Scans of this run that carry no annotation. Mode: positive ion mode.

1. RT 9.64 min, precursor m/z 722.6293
abundant, above 25% of base peak at m/z 720.6367; 715.6196; 714.5502; 714.0303; 381.1095; 327.7568; 283.2631; 231.1932; 173.1546; 117.0910.

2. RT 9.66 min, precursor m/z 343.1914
abundant, above 25% of base peak at m/z 163.0758; 105.0330.
less abundant, 5-25% at m/z 164.0810; 107.9639; 106.0368.
low abundance, below 5% at m/z 341.2646.

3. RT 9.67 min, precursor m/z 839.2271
abundant, above 25% of base peak at m/z 836.7197; 587.4531; 311.2110; 269.2399; 231.1950; 227.2014; 175.1284; 173.1518; 117.0901; 115.1104.

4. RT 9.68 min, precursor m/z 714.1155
abundant, above 25% of base peak at m/z 711.5578; 385.8009; 365.2848; 347.2767; 309.2784; 299.2407; 298.7427; 233.1751; 231.1925; 173.1566.

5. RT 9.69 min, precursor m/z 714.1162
abundant, above 25% of base peak at m/z 385.7970; 298.7438; 289.2363; 269.7156; 233.1727; 231.1944; 175.1319; 173.1528; 117.0923; 115.1106.

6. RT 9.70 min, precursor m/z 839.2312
abundant, above 25% of base peak at m/z 837.6357; 728.0079; 231.1963; 175.1319; 173.1524; 117.0922; 115.1118.
less abundant, 5-25% at m/z 311.2132; 309.2778; 233.1738.

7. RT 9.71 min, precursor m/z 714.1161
abundant, above 25% of base peak at m/z 356.7836; 298.7410; 289.2371; 269.7207; 233.1751; 231.1950; 173.1536; 117.0890; 115.1104.
less abundant, 5-25% at m/z 272.1946.

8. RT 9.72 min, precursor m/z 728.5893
abundant, above 25% of base peak at m/z 726.0342; 725.5330; 725.0302.
less abundant, 5-25% at m/z 727.0368; 726.5351; 429.2794; 231.1931; 173.1529; 117.0912; 115.1120.

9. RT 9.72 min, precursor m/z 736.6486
abundant, above 25% of base peak at m/z 736.6425; 735.0225; 734.5179; 734.0235; 733.5142; 733.0139; 233.1732; 173.1543; 117.0915; 115.1159.

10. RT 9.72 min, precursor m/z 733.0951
abundant, above 25% of base peak at m/z 731.0103; 730.5272; 730.0027; 729.5099; 729.0142; 728.0521; 309.2770; 281.2502; 173.1544; 115.1142.

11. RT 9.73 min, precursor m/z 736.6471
abundant, above 25% of base peak at m/z 734.5200; 734.0209; 733.6347; 733.5193; 733.0165; 173.1536.
less abundant, 5-25% at m/z 725.4951; 613.1275; 407.3033; 309.2819.

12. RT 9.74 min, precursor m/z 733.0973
abundant, above 25% of base peak at m/z 730.0205; 729.5114; 729.0094; 309.2759; 173.1501; 115.1122.
less abundant, 5-25% at m/z 731.4495; 297.2710; 231.1984; 175.1327.

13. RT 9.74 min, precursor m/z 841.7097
abundant, above 25% of base peak at m/z 840.1439; 839.6364; 839.1379; 838.6350; 173.1510.
less abundant, 5-25% at m/z 830.6221; 728.0058; 175.1323; 174.1533; 117.0919.

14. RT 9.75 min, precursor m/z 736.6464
abundant, above 25% of base peak at m/z 734.5161; 734.0227; 733.5165; 733.0141; 231.1964.
less abundant, 5-25% at m/z 733.6328; 233.1733; 175.1318; 173.1530; 117.0914.

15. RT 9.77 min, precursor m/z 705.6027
abundant, above 25% of base peak at m/z 365.1362.
less abundant, 5-25% at m/z 367.1396; 366.1377; 231.1979; 173.1549; 115.1126.
low abundance, below 5% at m/z 233.1702; 227.2045.

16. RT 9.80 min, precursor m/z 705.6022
abundant, above 25% of base peak at m/z 366.1388; 365.1361.
less abundant, 5-25% at m/z 233.1737; 231.1938; 175.1328; 173.1538; 115.1112.
low abundance, below 5% at m/z 465.3448.

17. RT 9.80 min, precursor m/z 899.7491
abundant, above 25% of base peak at m/z 897.6867; 897.1790; 896.6797; 728.0027; 115.1115.
less abundant, 5-25% at m/z 898.1852; 727.5182; 231.1947; 175.1309; 173.1521.

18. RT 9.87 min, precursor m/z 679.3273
abundant, above 25% of base peak at m/z 366.1397; 365.1356; 337.1054.
less abundant, 5-25% at m/z 338.1058.

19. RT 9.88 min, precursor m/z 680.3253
abundant, above 25% of base peak at m/z 365.1357; 337.1049.
less abundant, 5-25% at m/z 366.1390; 338.1078.
low abundance, below 5% at m/z 367.1434.

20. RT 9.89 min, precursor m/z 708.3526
abundant, above 25% of base peak at m/z 365.1357.
less abundant, 5-25% at m/z 367.1440; 366.1396; 319.2449; 289.2368; 231.1933; 173.1549; 115.1071.
low abundance, below 5% at m/z 233.1754; 117.0908.

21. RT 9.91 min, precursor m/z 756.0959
abundant, above 25% of base peak at m/z 754.5540; 753.5092; 736.4910; 735.9922; 735.4892; 724.9907; 724.4953; 706.9731; 251.0124; 183.0565.

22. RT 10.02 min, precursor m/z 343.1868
abundant, above 25% of base peak at m/z 163.0751; 105.0334.
less abundant, 5-25% at m/z 311.2130; 310.9059; 281.8987; 281.8753; 165.0811; 164.1271; 164.0795; 106.0367.

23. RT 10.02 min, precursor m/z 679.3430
abundant, above 25% of base peak at m/z 365.1358; 337.1049.
less abundant, 5-25% at m/z 367.1469; 366.1391; 338.1065.
low abundance, below 5% at m/z 659.4649; 584.8297; 365.1896.

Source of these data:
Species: Homo sapiens
Mass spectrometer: maXis
Study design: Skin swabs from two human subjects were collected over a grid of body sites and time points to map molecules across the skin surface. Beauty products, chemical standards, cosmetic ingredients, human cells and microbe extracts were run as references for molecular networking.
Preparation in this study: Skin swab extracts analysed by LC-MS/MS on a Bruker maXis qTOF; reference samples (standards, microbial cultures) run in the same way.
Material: skin swab
Data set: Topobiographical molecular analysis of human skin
